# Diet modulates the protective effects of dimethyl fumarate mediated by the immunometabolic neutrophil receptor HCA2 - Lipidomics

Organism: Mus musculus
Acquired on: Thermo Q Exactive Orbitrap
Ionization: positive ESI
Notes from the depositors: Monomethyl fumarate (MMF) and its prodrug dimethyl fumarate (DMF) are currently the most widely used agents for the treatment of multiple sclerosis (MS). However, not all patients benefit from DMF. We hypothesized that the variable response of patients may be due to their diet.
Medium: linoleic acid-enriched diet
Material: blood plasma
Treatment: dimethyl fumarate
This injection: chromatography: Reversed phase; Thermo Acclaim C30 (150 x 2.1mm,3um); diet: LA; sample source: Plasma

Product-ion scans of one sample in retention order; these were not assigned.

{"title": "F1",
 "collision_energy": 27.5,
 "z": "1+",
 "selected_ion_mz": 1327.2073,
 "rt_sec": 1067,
 "moz": [91.9512, 465.5701, 560.9077, 660.6296, 661.6339, 689.5746, 917.2436],
 "ab": [593, 221, 217, 490, 1000, 277, 246]}

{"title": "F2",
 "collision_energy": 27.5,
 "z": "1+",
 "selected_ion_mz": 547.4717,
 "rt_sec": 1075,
 "moz": [81.0702, 85.1010, 91.9485, 91.9544, 95.0858, 98.1057, 112.8463, 260.8263, 273.0179],
 "ab": [556, 526, 1000, 925, 976, 396, 362, 397, 534]}

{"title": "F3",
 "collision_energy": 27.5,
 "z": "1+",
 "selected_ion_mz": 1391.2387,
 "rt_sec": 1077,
 "moz": [439.3779, 461.3620, 519.4437, 541.4258, 672.6282, 741.6037, 788.2357],
 "ab": [44, 47, 68, 83, 1000, 697, 21]}

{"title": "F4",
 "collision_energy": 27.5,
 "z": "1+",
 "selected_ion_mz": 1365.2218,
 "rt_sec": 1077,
 "moz": [277.8330, 312.6726, 542.9802, 672.6289, 715.5879, 1115.5439],
 "ab": [73, 77, 78, 1000, 385, 85]}

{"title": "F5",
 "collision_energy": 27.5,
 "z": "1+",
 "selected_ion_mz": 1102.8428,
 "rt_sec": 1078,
 "moz": [91.9525, 184.0739, 273.3423, 309.2803, 387.2549, 427.3192, 594.2036],
 "ab": [389, 1000, 66, 70, 103, 83, 76]}

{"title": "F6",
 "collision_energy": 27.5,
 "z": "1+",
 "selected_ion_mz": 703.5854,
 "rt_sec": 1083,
 "moz": [85.9425, 91.9518, 184.0741, 274.9915, 297.1973, 335.9469, 343.9267, 536.0768, 703.5906],
 "ab": [196, 1000, 315, 209, 212, 223, 271, 239, 914]}

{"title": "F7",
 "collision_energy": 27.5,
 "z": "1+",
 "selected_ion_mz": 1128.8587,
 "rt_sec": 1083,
 "moz": [86.0967, 91.9516, 184.0739, 242.9666, 419.0327, 722.5252, 956.9637],
 "ab": [52, 121, 1000, 44, 64, 52, 58]}

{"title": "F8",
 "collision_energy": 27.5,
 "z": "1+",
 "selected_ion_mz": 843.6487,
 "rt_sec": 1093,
 "moz": [66.0686, 91.9494, 184.0737, 351.2353, 493.4228, 589.4244, 843.6498],
 "ab": [32, 142, 1000, 34, 45, 41, 229]}

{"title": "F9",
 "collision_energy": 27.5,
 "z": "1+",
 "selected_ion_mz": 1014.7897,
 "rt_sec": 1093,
 "moz": [91.9524, 184.0736, 282.2802, 310.3108],
 "ab": [348, 168, 1000, 656]}

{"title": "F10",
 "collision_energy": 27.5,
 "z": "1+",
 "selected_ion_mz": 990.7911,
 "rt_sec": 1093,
 "moz": [91.9498, 146.0065, 282.2800, 334.2050, 459.4197, 516.9485, 563.0059, 794.1512],
 "ab": [244, 52, 1000, 72, 56, 63, 65, 65]}

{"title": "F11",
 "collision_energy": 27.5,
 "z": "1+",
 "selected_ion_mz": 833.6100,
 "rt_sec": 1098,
 "moz": [58.0580, 61.9586, 76.9107, 82.0814, 91.9516, 184.0746, 185.0787, 209.0062, 285.3183, 317.3267, 519.7146, 736.0888],
 "ab": [316, 288, 381, 331, 1000, 604, 385, 336, 377, 395, 342, 392]}

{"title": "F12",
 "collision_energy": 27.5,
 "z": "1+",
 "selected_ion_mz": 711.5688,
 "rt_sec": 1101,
 "moz": [75.9282, 80.9939, 91.9523, 109.9681, 325.2152, 343.2241, 711.5735],
 "ab": [138, 106, 441, 138, 346, 1000, 738]}

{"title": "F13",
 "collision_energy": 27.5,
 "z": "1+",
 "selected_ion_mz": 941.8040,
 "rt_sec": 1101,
 "moz": [86.0964, 91.9536, 125.0004, 184.0739, 192.0469, 256.9298, 363.7339],
 "ab": [42, 127, 33, 1000, 39, 35, 38]}

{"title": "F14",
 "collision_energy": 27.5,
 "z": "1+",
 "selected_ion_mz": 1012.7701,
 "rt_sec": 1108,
 "moz": [78.0868, 91.9498, 120.9665, 220.8086, 229.0855, 275.1725, 282.2814, 329.0541, 345.8803, 353.7648, 363.7479, 402.2381, 463.2237, 633.5150, 731.4980],
 "ab": [202, 685, 1000, 245, 199, 228, 264, 217, 245, 201, 220, 789, 292, 333, 406]}

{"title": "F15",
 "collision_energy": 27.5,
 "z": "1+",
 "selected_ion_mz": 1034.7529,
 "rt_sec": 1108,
 "moz": [91.9521, 207.0926, 260.8179, 336.6686, 491.8686, 943.7753, 1034.7533],
 "ab": [277, 81, 95, 83, 84, 117, 1000]}

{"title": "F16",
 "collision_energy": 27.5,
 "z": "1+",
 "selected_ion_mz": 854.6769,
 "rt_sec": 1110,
 "moz": [60.0560, 89.9209, 91.9495, 291.0753, 443.3299, 700.7954, 726.5924],
 "ab": [589, 312, 1000, 365, 388, 439, 392]}

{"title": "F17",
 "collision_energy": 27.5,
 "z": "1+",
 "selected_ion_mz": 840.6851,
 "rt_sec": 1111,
 "moz": [66.0284, 89.0593, 91.9495, 337.9746, 583.4536, 615.0824, 816.9929],
 "ab": [293, 304, 1000, 330, 302, 405, 406]}

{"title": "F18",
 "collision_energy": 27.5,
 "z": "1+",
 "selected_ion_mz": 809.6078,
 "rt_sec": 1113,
 "moz": [75.9583, 91.9529, 174.2192, 184.0737, 274.7880, 388.2422, 443.0642, 526.7049],
 "ab": [249, 1000, 257, 767, 273, 289, 322, 323]}

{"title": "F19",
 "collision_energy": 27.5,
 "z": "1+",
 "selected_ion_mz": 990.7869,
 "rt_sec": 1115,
 "moz": [90.9770, 91.9486, 91.9545, 158.9646, 226.9531, 232.9359, 269.0374, 282.2798, 310.3115, 355.1882, 368.2052, 536.8628, 676.3763, 807.7405],
 "ab": [151, 118, 71, 170, 189, 47, 55, 1000, 152, 60, 44, 43, 48, 58]}

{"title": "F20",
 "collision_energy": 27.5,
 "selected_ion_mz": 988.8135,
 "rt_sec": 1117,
 "moz": [91.9523, 95.1307, 114.8570, 495.0164, 633.3596, 988.8185],
 "ab": [336, 78, 89, 95, 95, 1000]}

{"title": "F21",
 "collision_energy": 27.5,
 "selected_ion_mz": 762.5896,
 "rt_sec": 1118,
 "moz": [73.9461, 91.9495, 170.8020, 184.0732, 185.0771],
 "ab": [188, 696, 193, 1000, 259]}

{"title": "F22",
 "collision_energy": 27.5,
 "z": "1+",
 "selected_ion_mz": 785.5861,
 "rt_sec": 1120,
 "moz": [71.0859, 72.8764, 81.0698, 90.9773, 91.9516, 95.0857, 109.1021, 183.1758, 184.0740, 439.3803, 461.3624, 467.4127, 489.3928, 495.4417, 517.4277, 717.6020],
 "ab": [44, 29, 30, 106, 131, 41, 28, 73, 228, 99, 137, 121, 109, 189, 141, 1000]}

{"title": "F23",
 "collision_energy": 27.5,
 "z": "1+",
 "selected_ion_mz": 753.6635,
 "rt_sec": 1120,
 "moz": [59.0609, 91.9533, 105.0430, 172.8829, 184.0741, 270.1473, 672.1817],
 "ab": [686, 1000, 245, 311, 760, 359, 303]}

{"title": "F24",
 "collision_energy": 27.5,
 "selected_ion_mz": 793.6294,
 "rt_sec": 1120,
 "moz": [62.6861, 64.2416, 67.8067, 88.4416, 91.9513, 103.7681, 196.4281, 383.4320, 793.6213],
 "ab": [218, 241, 219, 216, 1000, 228, 247, 262, 689]}

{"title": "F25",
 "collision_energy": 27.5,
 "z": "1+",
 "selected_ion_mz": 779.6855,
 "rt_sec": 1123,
 "moz": [62.0095, 68.2718, 82.5503, 91.9510, 149.2073, 313.1750],
 "ab": [150, 141, 156, 1000, 184, 161]}

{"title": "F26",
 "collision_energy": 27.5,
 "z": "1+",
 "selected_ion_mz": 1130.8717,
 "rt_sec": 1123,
 "moz": [86.0968, 91.9524, 125.0001, 184.0739, 313.3821, 647.1180],
 "ab": [49, 124, 40, 1000, 31, 32]}

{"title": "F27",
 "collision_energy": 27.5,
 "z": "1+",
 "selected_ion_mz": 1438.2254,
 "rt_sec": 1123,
 "moz": [183.1752, 439.3791, 440.3828, 461.3615, 462.3650, 467.4094, 489.3934, 495.4412, 496.4454, 517.4245, 521.4582, 522.4634, 543.4390, 544.4412, 717.6025, 718.6061, 743.6183, 744.6216],
 "ab": [54, 128, 54, 149, 76, 42, 58, 69, 49, 79, 138, 83, 187, 90, 475, 455, 1000, 958]}

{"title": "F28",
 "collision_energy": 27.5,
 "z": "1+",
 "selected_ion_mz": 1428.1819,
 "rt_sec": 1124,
 "moz": [366.1811, 614.0488, 1076.6216],
 "ab": [841, 950, 1000]}

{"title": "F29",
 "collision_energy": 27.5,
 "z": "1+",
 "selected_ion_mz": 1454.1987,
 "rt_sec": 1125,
 "moz": [176.0570, 255.7784, 299.8746, 337.1784, 492.4496, 726.7634, 1122.0776],
 "ab": [815, 843, 947, 826, 920, 874, 1000]}

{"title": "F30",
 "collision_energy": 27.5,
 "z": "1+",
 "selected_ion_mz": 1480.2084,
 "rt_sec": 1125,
 "moz": [244.2319, 255.9722, 463.3577, 465.7130, 482.0243, 489.3370, 717.5965, 1080.1222, 1136.4917, 1345.8525],
 "ab": [272, 263, 325, 281, 319, 399, 1000, 339, 351, 360]}

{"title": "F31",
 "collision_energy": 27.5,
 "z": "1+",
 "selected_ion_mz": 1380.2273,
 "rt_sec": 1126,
 "moz": [131.8696, 162.0168, 442.3134, 495.4416, 685.6078, 717.5989, 743.6163],
 "ab": [144, 149, 173, 180, 209, 1000, 473]}

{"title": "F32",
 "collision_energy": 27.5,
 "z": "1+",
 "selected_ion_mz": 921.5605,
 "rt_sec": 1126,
 "moz": [90.9770, 91.9482, 91.9547, 112.8466, 158.9651, 226.9531, 390.9587, 507.9905, 884.1235],
 "ab": [1000, 886, 842, 208, 930, 265, 226, 227, 238]}

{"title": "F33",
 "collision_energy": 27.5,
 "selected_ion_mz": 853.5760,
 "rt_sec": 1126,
 "moz": [91.9492, 317.6728, 365.9566, 453.2242, 561.3124, 570.9571, 639.9404, 738.9774],
 "ab": [1000, 360, 328, 340, 311, 353, 320, 293]}

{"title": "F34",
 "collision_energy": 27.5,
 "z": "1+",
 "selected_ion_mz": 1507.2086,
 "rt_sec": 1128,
 "moz": [105.2393, 110.5210, 120.9575, 287.8132, 359.8385, 838.2387, 843.6027],
 "ab": [750, 771, 920, 921, 969, 1000, 916]}

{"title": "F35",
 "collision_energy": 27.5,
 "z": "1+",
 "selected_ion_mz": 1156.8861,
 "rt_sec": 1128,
 "moz": [91.9502, 92.8967, 114.8535, 184.0738, 185.0772, 191.1511, 345.1168, 346.2070, 514.6167],
 "ab": [278, 65, 65, 1000, 114, 79, 75, 70, 104]}

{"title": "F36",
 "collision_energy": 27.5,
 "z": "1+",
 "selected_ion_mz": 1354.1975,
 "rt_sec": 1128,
 "moz": [104.0946, 108.9024, 179.8185, 273.9233, 347.9588, 439.3654, 463.8235, 495.4373, 659.5873, 717.6052, 743.6107],
 "ab": [162, 176, 165, 233, 210, 218, 201, 200, 485, 1000, 802]}

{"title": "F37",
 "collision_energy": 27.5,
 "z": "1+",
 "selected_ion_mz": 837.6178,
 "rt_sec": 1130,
 "moz": [91.9484, 91.9545, 124.8293, 347.7807, 540.7177, 625.1778, 654.6161, 681.0703, 769.6343],
 "ab": [563, 401, 227, 213, 223, 227, 222, 260, 1000]}

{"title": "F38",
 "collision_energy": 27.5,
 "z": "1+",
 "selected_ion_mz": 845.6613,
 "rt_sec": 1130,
 "moz": [91.9518, 129.8270, 184.0743, 216.7919, 407.4966, 464.8266, 783.6620, 845.6617],
 "ab": [520, 247, 406, 215, 222, 300, 288, 1000]}

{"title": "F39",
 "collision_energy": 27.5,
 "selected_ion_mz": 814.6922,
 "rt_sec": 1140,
 "moz": [91.9530, 95.0861, 121.0998, 177.8300, 177.9859, 182.1499, 184.0740, 185.0777, 266.8287, 467.4131, 486.0846, 588.8948],
 "ab": [549, 198, 129, 135, 147, 132, 1000, 197, 148, 224, 141, 152]}

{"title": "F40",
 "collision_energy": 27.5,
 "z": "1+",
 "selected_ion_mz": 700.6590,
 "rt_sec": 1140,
 "moz": [73.0652, 91.9513, 249.9968, 295.9133, 301.8286, 427.2036, 447.7816, 578.4126, 700.6588],
 "ab": [61, 378, 73, 80, 71, 81, 72, 83, 1000]}

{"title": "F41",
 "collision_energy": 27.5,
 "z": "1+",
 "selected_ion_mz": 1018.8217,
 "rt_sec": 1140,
 "moz": [91.9512, 154.8440, 213.7952, 282.2800, 310.3103],
 "ab": [314, 66, 65, 1000, 205]}

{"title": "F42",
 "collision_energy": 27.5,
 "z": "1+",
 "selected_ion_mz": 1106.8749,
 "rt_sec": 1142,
 "moz": [86.0967, 89.8629, 91.9517, 125.0003, 184.0739, 212.9378, 245.9321, 344.7826, 428.0224, 498.5134, 596.3651, 806.4338],
 "ab": [65, 22, 93, 29, 1000, 24, 20, 23, 23, 23, 24, 24]}

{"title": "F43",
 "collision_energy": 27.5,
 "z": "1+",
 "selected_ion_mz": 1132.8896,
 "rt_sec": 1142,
 "moz": [86.0965, 91.9507, 103.8926, 125.0007, 168.9748, 184.0740, 617.4393, 739.4918, 1026.9414, 1128.3322],
 "ab": [71, 254, 39, 101, 37, 1000, 43, 48, 50, 58]}

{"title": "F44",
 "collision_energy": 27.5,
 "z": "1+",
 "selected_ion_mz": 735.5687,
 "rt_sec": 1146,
 "moz": [91.9531, 275.0615, 367.2250, 735.5688],
 "ab": [150, 69, 1000, 404]}

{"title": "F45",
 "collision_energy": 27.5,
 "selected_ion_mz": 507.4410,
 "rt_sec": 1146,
 "moz": [57.0702, 69.0703, 71.0859, 81.0700, 83.0860, 91.9505, 95.0860, 106.1276, 109.1016, 507.4365],
 "ab": [449, 429, 413, 761, 439, 1000, 815, 343, 522, 686]}

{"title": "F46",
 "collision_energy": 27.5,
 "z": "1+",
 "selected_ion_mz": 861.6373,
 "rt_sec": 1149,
 "moz": [91.9480, 91.9541, 136.1223, 163.8642, 184.0744, 277.9793, 344.7131, 507.2321, 692.0910],
 "ab": [561, 1000, 336, 399, 384, 346, 388, 424, 378]}

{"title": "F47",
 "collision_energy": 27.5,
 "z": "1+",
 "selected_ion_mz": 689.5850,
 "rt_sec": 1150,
 "moz": [91.9505, 138.1406, 140.0628, 211.2280, 213.9163, 268.7793, 321.2407, 499.2762, 540.0204, 689.5876],
 "ab": [428, 108, 134, 113, 154, 101, 1000, 111, 124, 799]}

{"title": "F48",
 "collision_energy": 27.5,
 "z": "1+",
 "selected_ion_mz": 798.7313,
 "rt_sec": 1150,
 "moz": [91.9533, 352.3724, 537.8539, 542.4945, 762.1567, 798.7432],
 "ab": [298, 162, 122, 247, 130, 1000]}

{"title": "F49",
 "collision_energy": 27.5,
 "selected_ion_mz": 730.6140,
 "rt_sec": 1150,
 "moz": [91.9534, 101.9982, 228.7962, 469.9297],
 "ab": [1000, 273, 318, 330]}

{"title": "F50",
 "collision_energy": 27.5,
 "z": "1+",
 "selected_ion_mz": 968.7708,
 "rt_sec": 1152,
 "moz": [67.0546, 83.0560, 91.9476, 91.9539, 93.0705, 119.0867, 145.1022, 178.0708, 184.0742, 223.9057, 282.2809, 567.8810, 588.7187],
 "ab": [365, 258, 434, 1000, 282, 419, 279, 255, 528, 260, 623, 264, 271]}

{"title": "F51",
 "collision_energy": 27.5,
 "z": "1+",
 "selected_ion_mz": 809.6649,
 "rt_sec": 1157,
 "moz": [91.9475, 91.9536, 184.0742, 809.6736],
 "ab": [314, 719, 376, 1000]}

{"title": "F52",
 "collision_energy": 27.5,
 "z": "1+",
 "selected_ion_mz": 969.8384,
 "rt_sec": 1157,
 "moz": [86.0963, 86.9385, 91.9510, 146.1333, 184.0740, 225.2163, 282.2775, 635.4312],
 "ab": [55, 26, 122, 24, 1000, 30, 32, 28]}

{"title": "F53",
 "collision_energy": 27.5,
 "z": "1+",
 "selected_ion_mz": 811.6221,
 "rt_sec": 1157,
 "moz": [89.9537, 91.9532, 184.0737, 340.0654, 502.2602],
 "ab": [175, 664, 1000, 189, 205]}

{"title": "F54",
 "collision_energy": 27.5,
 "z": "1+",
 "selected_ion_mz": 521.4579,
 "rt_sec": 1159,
 "moz": [57.0705, 83.0855, 90.9034, 91.9527, 93.0372, 95.0858, 151.9890, 367.0454, 521.4517],
 "ab": [489, 640, 382, 876, 495, 1000, 421, 407, 533]}

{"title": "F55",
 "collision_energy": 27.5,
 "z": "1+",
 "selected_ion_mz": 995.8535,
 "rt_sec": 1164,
 "moz": [74.1034, 76.0450, 86.0969, 91.9486, 91.9545, 95.0862, 177.8655, 184.0739, 264.2694, 323.7397],
 "ab": [37, 33, 68, 87, 55, 47, 32, 1000, 55, 39]}

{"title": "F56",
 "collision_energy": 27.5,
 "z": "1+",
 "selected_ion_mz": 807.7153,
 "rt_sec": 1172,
 "moz": [59.0609, 81.0433, 91.9505, 184.0742, 251.9672, 369.7646, 556.1035],
 "ab": [293, 132, 1000, 182, 120, 128, 139]}

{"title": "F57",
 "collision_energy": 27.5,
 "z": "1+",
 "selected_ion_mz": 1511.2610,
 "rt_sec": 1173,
 "moz": [108.2908, 108.5634, 120.3463, 143.6033, 180.6934, 311.7815, 362.2002, 462.5488, 771.0714, 884.1249],
 "ab": [753, 692, 610, 671, 713, 795, 894, 810, 1000, 736]}

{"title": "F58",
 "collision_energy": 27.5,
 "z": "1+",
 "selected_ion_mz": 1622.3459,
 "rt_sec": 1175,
 "moz": [121.4406, 126.3688, 162.4949, 162.6664, 194.8810, 219.0018, 219.4780, 251.5714, 292.2376, 426.4001, 521.4587, 766.3264, 873.7155, 899.7134, 1372.2394],
 "ab": [175, 265, 278, 235, 270, 254, 269, 330, 318, 376, 396, 396, 629, 1000, 438]}

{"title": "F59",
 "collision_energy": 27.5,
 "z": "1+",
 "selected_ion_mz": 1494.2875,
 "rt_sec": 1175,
 "moz": [467.4115, 468.4138, 489.3930, 490.3975, 495.4417, 517.4236, 518.4293, 521.4589, 543.4390, 544.4413, 545.4553, 549.4891, 571.4741, 572.4755, 745.6340, 746.6377, 771.6498, 772.6536],
 "ab": [118, 51, 134, 56, 59, 79, 43, 67, 84, 60, 58, 61, 76, 56, 537, 492, 975, 1000]}

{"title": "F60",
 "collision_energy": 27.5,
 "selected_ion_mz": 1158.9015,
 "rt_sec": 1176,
 "moz": [86.0967, 91.9482, 91.9542, 184.0738, 285.7195, 621.6173, 637.4999, 703.0848],
 "ab": [100, 80, 96, 1000, 44, 49, 50, 41]}

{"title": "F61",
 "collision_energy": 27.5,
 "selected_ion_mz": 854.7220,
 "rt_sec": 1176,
 "moz": [70.0067, 91.9524, 154.1729, 198.7945, 216.8710, 217.0264],
 "ab": [223, 1000, 261, 236, 246, 232]}

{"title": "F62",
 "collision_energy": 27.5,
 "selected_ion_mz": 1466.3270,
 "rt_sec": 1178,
 "moz": [109.1016, 183.1750, 366.3790, 439.3800, 440.3859, 467.4095, 468.4135, 469.4175, 479.9843, 495.4403, 496.4435, 497.4447, 498.8192, 523.4709, 524.4788, 525.4805, 680.6941, 881.5410],
 "ab": [237, 410, 208, 301, 413, 613, 690, 286, 232, 571, 785, 327, 219, 551, 1000, 494, 279, 244]}

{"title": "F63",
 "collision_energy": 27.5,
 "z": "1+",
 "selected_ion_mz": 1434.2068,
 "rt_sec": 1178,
 "moz": [179.1822, 231.8767, 341.8674, 343.2258, 344.2279, 423.7951, 528.7315, 651.0584, 688.8531, 711.5707, 712.5762, 745.6317, 746.6186, 1073.5905],
 "ab": [101, 106, 117, 1000, 317, 112, 108, 99, 130, 968, 843, 130, 130, 161]}

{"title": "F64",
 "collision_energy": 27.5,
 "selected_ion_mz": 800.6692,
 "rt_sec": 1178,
 "moz": [91.9495, 91.9554, 271.1624, 800.6730],
 "ab": [307, 176, 140, 1000]}

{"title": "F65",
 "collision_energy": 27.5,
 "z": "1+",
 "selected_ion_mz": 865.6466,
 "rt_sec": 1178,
 "moz": [85.9992, 91.9497, 143.8476, 218.8880, 599.9222, 797.6671],
 "ab": [122, 867, 129, 118, 157, 1000]}

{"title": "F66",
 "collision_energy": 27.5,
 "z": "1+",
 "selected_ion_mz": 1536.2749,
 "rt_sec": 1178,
 "moz": [169.8906, 617.9865, 862.0564, 1198.9077],
 "ab": [822, 956, 883, 1000]}

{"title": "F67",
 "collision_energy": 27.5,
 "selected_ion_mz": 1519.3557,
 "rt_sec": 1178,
 "moz": [106.4556, 115.9281, 117.7141, 144.5348, 148.8761, 280.0833, 324.3938, 374.7586, 428.6699, 680.6118, 745.6280, 771.6404, 797.6671, 890.7410, 1155.3109, 1164.7174, 1224.5664, 1236.6593],
 "ab": [183, 183, 171, 196, 153, 183, 203, 184, 177, 183, 228, 479, 1000, 229, 197, 216, 209, 225]}

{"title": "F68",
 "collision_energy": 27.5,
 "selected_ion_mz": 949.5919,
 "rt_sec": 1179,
 "moz": [90.9767, 91.9500, 158.9647, 222.1806, 416.2590, 538.9211, 555.3043, 609.8229, 632.5543, 707.8610],
 "ab": [880, 765, 1000, 218, 182, 185, 207, 196, 179, 225]}

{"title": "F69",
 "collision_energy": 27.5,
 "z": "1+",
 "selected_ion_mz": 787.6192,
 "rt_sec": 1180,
 "moz": [57.0557, 91.9516, 184.0740, 185.0777, 198.7922, 410.1785, 473.0517, 746.6343],
 "ab": [60, 330, 1000, 142, 79, 76, 83, 143]}

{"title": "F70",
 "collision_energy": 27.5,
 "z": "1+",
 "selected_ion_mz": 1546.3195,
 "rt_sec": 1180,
 "moz": [495.4417, 517.4265, 519.4456, 521.4590, 541.4219, 542.4260, 543.4395, 569.4579, 623.5036, 624.5074, 745.6347, 746.6399, 771.6487, 772.6541, 797.6653, 798.6678, 823.6806, 824.6843],
 "ab": [45, 52, 78, 75, 145, 91, 108, 55, 66, 58, 184, 106, 322, 293, 606, 605, 1000, 872]}

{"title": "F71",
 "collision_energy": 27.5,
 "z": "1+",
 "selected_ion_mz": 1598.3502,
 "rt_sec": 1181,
 "moz": [517.4235, 519.4440, 520.4488, 521.4588, 531.1025, 541.4240, 542.4267, 543.4407, 547.4749, 569.4573, 623.5016, 624.5067, 797.6662, 798.6661, 823.6816, 824.6860, 849.6979, 850.7054],
 "ab": [76, 106, 73, 70, 47, 147, 48, 112, 78, 51, 57, 50, 772, 602, 1000, 890, 81, 62]}

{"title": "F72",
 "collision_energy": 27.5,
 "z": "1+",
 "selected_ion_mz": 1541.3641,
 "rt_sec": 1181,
 "moz": [109.1020, 121.1026, 121.8465, 299.3945, 467.4106, 495.4423, 496.4429, 519.4404, 520.4466, 521.4583, 522.4597, 523.4698, 548.4728, 575.5009],
 "ab": [280, 242, 221, 244, 488, 632, 372, 920, 369, 1000, 473, 283, 299, 442]}

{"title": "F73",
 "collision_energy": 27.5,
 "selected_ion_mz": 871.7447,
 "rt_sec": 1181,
 "moz": [67.0547, 83.0861, 91.9526, 95.0860, 109.1013, 190.1823, 219.1357, 343.8222, 358.0757, 361.2993, 441.8289, 570.7605, 574.4879, 634.1852, 732.1198],
 "ab": [549, 281, 1000, 573, 295, 257, 252, 290, 298, 290, 282, 314, 351, 294, 356]}

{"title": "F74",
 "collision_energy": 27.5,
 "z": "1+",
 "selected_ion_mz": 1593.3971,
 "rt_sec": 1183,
 "moz": [130.4047, 153.0165, 162.1596, 182.1165, 194.7074, 201.1542, 332.3486, 404.8265, 495.4424, 519.4445, 521.4639, 547.4694],
 "ab": [260, 282, 308, 356, 461, 351, 505, 484, 952, 1000, 598, 458]}
